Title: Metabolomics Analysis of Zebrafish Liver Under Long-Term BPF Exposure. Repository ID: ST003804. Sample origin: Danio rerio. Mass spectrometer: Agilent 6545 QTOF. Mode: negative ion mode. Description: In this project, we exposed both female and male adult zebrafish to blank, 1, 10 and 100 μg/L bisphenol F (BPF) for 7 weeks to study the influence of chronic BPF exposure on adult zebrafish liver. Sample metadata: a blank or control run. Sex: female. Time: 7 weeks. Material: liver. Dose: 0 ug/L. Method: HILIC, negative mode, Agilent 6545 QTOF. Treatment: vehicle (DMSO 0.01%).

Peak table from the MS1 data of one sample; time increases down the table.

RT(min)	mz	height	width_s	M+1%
16.25	182.989	2.8e2	23	-
16.26	324.976	2.9e2	27	-
16.33	98.956	4.6e2	231	-
16.45	195.991	2.8e2	34	-
16.55	182.989	3.0e2	12	-
16.66	280.984	2.5e2	16	-
16.71	444.972	3.4e2	92	-
16.73	983.994	3.5e2	216	-
16.73	490.962	2.7e2	11	-
16.78	265.035	2.6e2	11	-
16.80	324.976	2.8e2	15	-
16.81	102.975	3.9e2	14	-
16.83	245.988	3.1e2	13	-
16.88	195.991	3.1e2	14	-
17.01	182.989	2.4e2	9	-
17.06	490.962	2.9e2	8	-
17.20	324.976	2.7e2	10	-
17.23	248.972	4.4e2	86	-
17.28	490.962	2.7e2	6	-
17.38	245.989	2.7e2	20	-
17.60	195.991	3.0e2	19	-
17.70	280.984	3.7e2	31	-
17.80	94.995	3.1e2	10	-
17.81	84.990	2.9e2	18	-
17.85	490.962	2.6e2	9	-
18.03	195.991	2.9e2	10	-
18.30	265.034	2.9e2	5	-
18.30	245.989	2.8e2	9	-
18.35	324.976	3.0e2	13	-
18.41	182.989	2.7e2	9	-
18.45	490.961	2.9e2	14	-
18.63	102.975	2.4e2	8	-
18.68	324.976	2.4e2	12	-
18.77	280.983	3.2e2	11	-
18.83	248.972	3.4e2	45	-
18.85	195.991	4.0e2	26	-
18.87	265.034	2.6e2	8	-
19.23	102.975	2.7e2	17	-
19.32	265.034	2.5e2	6	-
19.45	444.972	3.5e2	98	-
19.45	280.984	2.8e2	8	-
19.48	84.990	3.2e2	10	-
19.55	248.972	3.9e2	145	-
19.58	490.962	2.7e2	7	-
19.77	195.991	2.7e2	6	-
19.82	84.990	2.9e2	9	-
19.83	102.975	3.3e2	23	-
19.95	490.961	3.0e2	7	-
19.97	195.991	3.2e2	21	-
20.02	280.983	2.7e2	8	-
20.25	280.984	2.9e2	7	-
20.37	245.989	2.7e2	8	-
20.52	983.993	3.2e2	78	-
20.52	490.961	2.6e2	4	-
20.68	195.991	3.2e2	14	-
20.75	102.976	3.1e2	16	-
20.83	324.976	2.8e2	12	-
20.93	245.988	3.0e2	10	-
20.97	490.961	2.5e2	4	-
21.10	84.990	3.2e2	14	-
21.27	102.975	2.4e2	12	-
21.42	98.956	4.3e2	96	-
21.82	280.984	2.4e2	12	-
21.92	967.003	3.5e2	153	-
21.97	102.975	2.8e2	17	-
22.14	84.990	3.3e2	57	-
22.25	248.972	3.2e2	37	-
22.29	102.975	3.0e2	8	-
22.35	490.961	2.4e2	17	-
22.59	84.990	3.4e2	14	-
22.70	245.989	2.3e2	14	-
22.87	967.001	2.8e2	73	-
22.89	248.972	3.4e2	55	-
23.10	324.976	2.6e2	9	-
23.12	84.990	3.9e2	27	-
23.30	94.995	2.7e2	10	-
23.44	494.969	2.7e2	9	-
23.45	102.975	2.6e2	23	-
23.67	265.034	2.5e2	14	-
23.80	280.981	2.3e2	8	-
23.85	248.972	3.3e2	25	-
